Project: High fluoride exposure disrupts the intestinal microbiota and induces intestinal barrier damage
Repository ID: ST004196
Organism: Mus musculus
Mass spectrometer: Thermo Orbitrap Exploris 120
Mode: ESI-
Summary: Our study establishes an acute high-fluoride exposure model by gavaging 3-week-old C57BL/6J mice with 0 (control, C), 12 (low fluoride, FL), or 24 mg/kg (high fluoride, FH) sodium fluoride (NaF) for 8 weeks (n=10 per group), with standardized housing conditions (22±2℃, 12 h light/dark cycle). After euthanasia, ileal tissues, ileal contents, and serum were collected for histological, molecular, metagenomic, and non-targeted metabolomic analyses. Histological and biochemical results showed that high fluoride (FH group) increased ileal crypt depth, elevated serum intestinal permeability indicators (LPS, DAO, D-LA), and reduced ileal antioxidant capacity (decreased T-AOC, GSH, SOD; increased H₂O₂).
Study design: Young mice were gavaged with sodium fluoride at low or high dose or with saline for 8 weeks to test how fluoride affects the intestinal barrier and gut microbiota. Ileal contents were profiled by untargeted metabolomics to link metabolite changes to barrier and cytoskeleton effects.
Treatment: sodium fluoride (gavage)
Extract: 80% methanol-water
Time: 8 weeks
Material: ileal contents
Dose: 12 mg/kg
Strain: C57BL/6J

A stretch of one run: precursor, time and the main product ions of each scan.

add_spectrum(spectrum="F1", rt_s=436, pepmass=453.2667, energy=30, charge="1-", mz_values=[51.0365, 52.9692, 84.9386, 98.9382, 99.9254, 99.9772, 100.9333, 112.9858, 116.9283, 143.9026, 152.9948, 165.9157, 174.1104, 184.8217, 205.8649, 255.2326, 384.3546, 385.3583, 391.2683, 407.2787, 409.2759, 435.2575, 453.2672], intensity_values=[1, 1, 4, 1, 1, 1, 5, 2, 26, 1, 1, 1, 1, 1, 1, 1, 6, 3, 4, 18, 8, 3, 100])

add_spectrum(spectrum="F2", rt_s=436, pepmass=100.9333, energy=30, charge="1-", mz_values=[99.9257, 100.9333], intensity_values=[1, 100])

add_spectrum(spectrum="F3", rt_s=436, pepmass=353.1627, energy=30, mz_values=[82.9441, 97.9310, 98.9390, 114.9338, 217.9791, 291.1626, 309.1729, 335.1512, 353.1625], intensity_values=[9, 3, 9, 42, 2, 6, 18, 4, 100])

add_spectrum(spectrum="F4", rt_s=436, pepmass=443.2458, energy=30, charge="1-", mz_values=[100.9333, 116.9283], intensity_values=[100, 5])

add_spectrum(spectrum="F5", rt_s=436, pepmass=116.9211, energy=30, mz_values=[99.9256], intensity_values=[100])

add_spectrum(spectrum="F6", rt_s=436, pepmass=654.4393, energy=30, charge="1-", mz_values=[116.9282, 355.3200, 398.3622], intensity_values=[100, 3, 2])

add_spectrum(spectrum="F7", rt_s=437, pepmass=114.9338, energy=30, mz_values=[71.0139, 97.9310, 99.9257, 114.9338], intensity_values=[1, 1, 4, 100])

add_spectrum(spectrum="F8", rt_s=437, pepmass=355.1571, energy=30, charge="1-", mz_values=[84.9386, 85.9387, 86.9370, 86.9430, 99.9255, 100.9256, 100.9335, 101.9242, 101.9335, 102.9314, 116.9283, 117.9284, 118.9255, 269.2126, 283.1591, 285.1747, 294.1587, 295.1588, 299.2572, 310.3189, 311.1644, 312.1704, 313.1695, 338.1463, 339.1490], intensity_values=[26, 17, 20, 3, 8, 7, 22, 8, 18, 22, 82, 83, 82, 2, 2, 5, 6, 31, 3, 6, 8, 18, 100, 2, 18])

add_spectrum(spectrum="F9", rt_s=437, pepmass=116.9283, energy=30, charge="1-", mz_values=[99.9255, 116.9282], intensity_values=[2, 100])

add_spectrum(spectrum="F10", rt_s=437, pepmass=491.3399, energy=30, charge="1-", mz_values=[433.2618, 434.2643], intensity_values=[100, 5])

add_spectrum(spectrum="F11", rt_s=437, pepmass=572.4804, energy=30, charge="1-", mz_values=[80.9650, 100.9334, 279.2325, 311.2213, 313.2369, 507.4804], intensity_values=[29, 15, 100, 38, 27, 11])

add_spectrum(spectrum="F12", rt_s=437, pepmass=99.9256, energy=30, mz_values=[83.9309, 99.9256], intensity_values=[4, 100])

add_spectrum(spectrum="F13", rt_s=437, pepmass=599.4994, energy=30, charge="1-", mz_values=[80.9651, 86.9382, 116.9284, 128.0099, 130.9283, 152.9953, 241.0113, 242.0792, 255.2324, 267.2327, 283.2633, 303.2329, 310.2752, 315.0481, 328.2850, 342.2995, 346.8185, 348.2183, 377.1620, 393.1937, 419.2539, 425.7134, 439.2693, 535.2764, 536.2771, 552.5015, 553.5007, 554.5088], intensity_values=[9, 7, 26, 20, 12, 61, 36, 8, 9, 7, 66, 17, 9, 17, 11, 16, 7, 8, 29, 17, 11, 7, 27, 100, 28, 15, 93, 16])

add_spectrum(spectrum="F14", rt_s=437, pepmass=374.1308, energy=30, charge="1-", mz_values=[83.9305, 99.9253, 103.9124, 118.8995, 119.9071, 135.9021, 234.8005, 294.1654, 338.1546, 374.1309], intensity_values=[1, 7, 23, 8, 11, 13, 1, 4, 66, 100])

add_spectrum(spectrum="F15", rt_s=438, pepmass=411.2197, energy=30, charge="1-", mz_values=[84.9385, 99.9255, 100.9334, 116.9283, 349.2189, 367.2298, 393.2097, 411.2195], intensity_values=[6, 2, 7, 30, 4, 12, 3, 100])

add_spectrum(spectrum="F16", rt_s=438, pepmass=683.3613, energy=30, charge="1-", mz_values=[75.9306, 116.9282, 117.9288, 128.0097, 255.2329, 267.2323, 268.2359, 337.3471, 338.3484, 365.3408, 382.3677, 383.3519, 384.3543, 426.3930, 427.3948, 438.3942, 439.3998, 636.5854, 637.5947, 664.6318, 683.3604], intensity_values=[4, 9, 1, 1, 1, 3, 1, 1, 1, 1, 2, 6, 2, 3, 1, 2, 1, 1, 1, 1, 100])

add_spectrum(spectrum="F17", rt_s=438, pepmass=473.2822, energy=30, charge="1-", mz_values=[52.5877, 311.2005, 405.2646, 473.2820], intensity_values=[4, 1, 1, 100])

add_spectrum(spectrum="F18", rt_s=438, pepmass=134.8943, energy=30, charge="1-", mz_values=[134.8660, 134.8942, 134.9214], intensity_values=[2, 100, 1])

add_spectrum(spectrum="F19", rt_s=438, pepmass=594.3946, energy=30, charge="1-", mz_values=[66.0448, 99.9255, 255.2324, 294.1659, 338.1546, 339.1575, 356.1667, 594.3945], intensity_values=[3, 9, 15, 2, 100, 7, 3, 65])

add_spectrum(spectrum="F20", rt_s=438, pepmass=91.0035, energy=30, mz_values=[44.9981], intensity_values=[100])

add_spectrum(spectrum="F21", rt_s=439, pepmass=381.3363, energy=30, mz_values=[335.3312, 381.3360], intensity_values=[13, 100])

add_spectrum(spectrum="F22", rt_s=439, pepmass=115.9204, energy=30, mz_values=[99.9256, 115.9204], intensity_values=[5, 100])

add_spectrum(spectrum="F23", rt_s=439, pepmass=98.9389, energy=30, mz_values=[97.9311, 98.9389], intensity_values=[1, 100])

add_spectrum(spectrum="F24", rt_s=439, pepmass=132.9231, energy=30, mz_values=[100.9334, 115.9204, 116.9202, 132.9229], intensity_values=[22, 100, 3, 43])

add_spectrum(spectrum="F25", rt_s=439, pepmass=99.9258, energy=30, mz_values=[83.9309, 99.9256], intensity_values=[4, 100])

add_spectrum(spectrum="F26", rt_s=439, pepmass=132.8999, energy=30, mz_values=[100.9334, 115.9204, 116.9204, 132.9000], intensity_values=[22, 100, 3, 50])

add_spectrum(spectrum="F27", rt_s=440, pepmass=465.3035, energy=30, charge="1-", mz_values=[96.9599, 465.3028], intensity_values=[8, 100])

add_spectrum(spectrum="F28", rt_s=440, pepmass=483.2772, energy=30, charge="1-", mz_values=[100.9334, 101.9337, 152.9949, 255.2323, 483.2751], intensity_values=[100, 2, 6, 47, 37])

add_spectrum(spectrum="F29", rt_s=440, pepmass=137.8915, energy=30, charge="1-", mz_values=[51.9773, 124.9593, 137.8914], intensity_values=[1, 1, 100])

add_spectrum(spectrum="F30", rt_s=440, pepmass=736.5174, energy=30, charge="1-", mz_values=[81.8371, 736.5164], intensity_values=[4, 100])

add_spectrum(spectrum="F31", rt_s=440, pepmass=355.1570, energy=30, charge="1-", mz_values=[53.9850, 84.9386, 85.9388, 86.9369, 99.9256, 100.9333, 101.9335, 102.9321, 116.9283, 117.9286, 118.9254, 176.8587, 184.8642, 199.8509, 204.8201, 267.7862, 293.1559, 295.1575, 305.1993, 310.3188, 312.1697, 313.1698, 339.1498], intensity_values=[6, 20, 17, 17, 9, 24, 29, 24, 91, 96, 90, 14, 10, 16, 7, 23, 8, 21, 7, 15, 15, 100, 22])

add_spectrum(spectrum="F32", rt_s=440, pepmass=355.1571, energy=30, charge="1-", mz_values=[84.9383, 85.9388, 86.9370, 100.9332, 101.9247, 101.9335, 102.9320, 116.9282, 117.9284, 118.9259, 176.8580, 199.8513, 265.1974, 267.7857, 295.1574, 310.3203, 311.1617, 312.1694, 313.1701, 339.1469], intensity_values=[23, 21, 22, 26, 12, 23, 31, 91, 85, 94, 13, 18, 11, 32, 34, 17, 10, 29, 100, 14])

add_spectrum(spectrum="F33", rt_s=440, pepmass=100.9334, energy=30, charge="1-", mz_values=[99.9254, 100.9333], intensity_values=[1, 100])

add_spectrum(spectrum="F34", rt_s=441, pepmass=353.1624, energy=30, mz_values=[65.9295, 82.9443, 91.9751, 97.9305, 98.9391, 114.9340, 173.1829, 192.8998, 219.8798, 291.1629, 308.9521, 309.1738, 335.1501, 353.1628], intensity_values=[3, 10, 3, 5, 10, 39, 3, 4, 7, 6, 3, 22, 4, 100])

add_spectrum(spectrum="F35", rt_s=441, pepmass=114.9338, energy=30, mz_values=[71.0137, 97.9312, 99.9256, 114.9338], intensity_values=[1, 1, 4, 100])

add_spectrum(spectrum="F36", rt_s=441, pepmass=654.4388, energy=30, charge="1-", mz_values=[100.9332, 116.9283, 355.3197, 398.3629, 410.3626], intensity_values=[2, 100, 4, 3, 3])

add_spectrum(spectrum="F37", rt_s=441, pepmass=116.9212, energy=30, mz_values=[99.9257], intensity_values=[100])

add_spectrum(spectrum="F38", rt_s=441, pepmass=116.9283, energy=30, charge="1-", mz_values=[99.9256, 116.9282], intensity_values=[1, 100])

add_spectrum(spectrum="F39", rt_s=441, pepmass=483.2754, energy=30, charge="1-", mz_values=[74.9109, 100.9334, 101.9330, 116.9282, 152.9953, 255.1979, 255.2323, 255.2672, 483.2760], intensity_values=[2, 81, 4, 3, 6, 2, 100, 2, 84])

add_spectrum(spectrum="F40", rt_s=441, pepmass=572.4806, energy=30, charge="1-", mz_values=[80.9653, 100.9329, 146.1365, 158.9384, 202.9288, 247.8208, 358.1113], intensity_values=[52, 36, 30, 39, 100, 43, 33])

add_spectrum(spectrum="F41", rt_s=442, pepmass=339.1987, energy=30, mz_values=[65.9674, 102.9485, 146.9241, 146.9382, 190.9279, 306.9033, 333.0297, 339.1982], intensity_values=[1, 1, 2, 9, 2, 1, 1, 100])

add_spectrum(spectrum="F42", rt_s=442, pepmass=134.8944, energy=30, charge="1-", mz_values=[117.9176, 134.8943], intensity_values=[1, 100])

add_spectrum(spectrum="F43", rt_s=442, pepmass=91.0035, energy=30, mz_values=[44.9981], intensity_values=[100])

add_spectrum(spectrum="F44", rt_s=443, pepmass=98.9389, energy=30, mz_values=[97.9311, 98.9069, 98.9389], intensity_values=[1, 1, 100])

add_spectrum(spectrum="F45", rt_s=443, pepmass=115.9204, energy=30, mz_values=[99.9256, 115.9204], intensity_values=[4, 100])

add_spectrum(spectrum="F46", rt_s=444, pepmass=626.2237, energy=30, mz_values=[78.9589, 154.9046, 164.8889, 182.9000, 196.8453, 196.9163, 205.9277, 210.9317, 221.9101, 226.9258, 239.9207, 244.9355, 257.9310, 295.9461, 311.9414, 313.9574, 437.1590, 463.1748, 493.1855, 494.1896, 506.1790, 524.1893, 580.2175, 581.2199], intensity_values=[6, 8, 3, 5, 3, 2, 2, 4, 14, 26, 14, 11, 15, 9, 4, 35, 16, 3, 79, 4, 3, 3, 100, 6])

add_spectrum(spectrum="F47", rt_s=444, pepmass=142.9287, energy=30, mz_values=[98.9389, 99.0450, 113.9261, 142.9275], intensity_values=[100, 3, 2, 2])

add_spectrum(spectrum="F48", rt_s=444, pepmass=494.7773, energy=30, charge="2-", mz_values=[146.9233, 148.9189, 148.9392, 150.9163, 150.9349, 152.9956, 166.8762, 168.8758, 192.9285, 194.9237, 196.9217, 198.9221, 206.8747, 208.8475, 208.8697, 210.8657, 212.8642, 227.3036, 252.8599, 254.8561, 256.8533, 283.2639, 297.2776, 298.2827, 374.8125, 402.8071, 436.2635, 437.2678], intensity_values=[36, 45, 6, 11, 14, 14, 11, 6, 35, 54, 21, 11, 12, 6, 50, 100, 72, 8, 15, 20, 18, 13, 32, 6, 7, 17, 9, 11])

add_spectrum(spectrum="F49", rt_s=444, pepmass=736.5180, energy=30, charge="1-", mz_values=[81.8371, 736.5167], intensity_values=[4, 100])

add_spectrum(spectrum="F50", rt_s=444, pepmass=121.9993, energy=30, mz_values=[41.9985, 121.9993], intensity_values=[100, 63])

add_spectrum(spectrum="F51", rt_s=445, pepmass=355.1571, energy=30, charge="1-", mz_values=[52.0536, 84.9387, 92.9062, 99.9255, 100.9332, 116.9283, 162.9315, 163.9130, 163.9283, 176.8889, 177.8857, 220.8777, 221.8758, 266.7764, 293.1566, 307.0525, 309.3166, 311.1676, 337.1472, 355.1569], intensity_values=[2, 9, 1, 4, 10, 45, 2, 2, 5, 2, 3, 5, 4, 3, 8, 1, 2, 18, 4, 100])
